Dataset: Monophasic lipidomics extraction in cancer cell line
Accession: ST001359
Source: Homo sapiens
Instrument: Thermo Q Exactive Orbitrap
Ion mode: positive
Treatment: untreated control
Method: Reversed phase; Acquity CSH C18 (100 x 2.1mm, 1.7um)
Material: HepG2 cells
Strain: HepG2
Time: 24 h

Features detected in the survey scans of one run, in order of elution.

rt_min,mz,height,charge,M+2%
6.71,1106.503,3.9e5,1,-
6.71,1078.503,2.8e5,1,-
6.71,786.504,2.8e5,1,-
6.71,1100.487,2.7e5,-,-
6.71,520.508,2.5e5,1,-
6.71,874.495,2.5e5,1,-
6.71,700.571,2.3e5,-,-
6.71,1002.519,2.3e5,-,-
6.72,482.456,8.3e5,1,-
6.72,464.446,7.9e5,1,-
6.72,719.568,5.6e5,1,-
6.72,569.562,4.6e5,1,-
6.72,677.561,3.5e5,-,-
6.74,716.520,3.3e6,1,11
6.74,1073.470,4.2e5,1,-
6.75,383.330,1.1e6,1,-
6.75,903.497,7.4e5,1,-
6.75,1058.382,3.2e5,1,-
6.75,805.636,2.9e5,1,-
6.75,860.605,2.8e5,1,-
6.75,715.508,2.5e5,2,-
6.75,1156.358,2.3e5,1,-
6.75,898.493,2.1e5,-,-
6.76,824.480,3.5e6,1,11
6.76,881.514,3.4e6,1,-
6.76,859.531,2.0e6,1,15
6.76,909.548,1.8e6,1,20
6.76,742.477,8.9e5,1,14
6.76,1036.398,6.1e5,1,-
6.76,944.437,4.6e5,1,-
6.76,762.576,3.2e5,1,-
6.76,1023.452,2.8e5,1,-
6.76,1051.489,2.4e5,1,-
6.76,835.655,2.4e5,-,-
6.76,275.418,2.1e5,-,-
6.76,1093.432,2.1e5,-,-
6.76,706.033,2.1e5,-,-
6.77,931.529,3.9e6,1,21
6.77,599.503,2.7e6,1,10
6.77,649.519,2.5e6,1,14
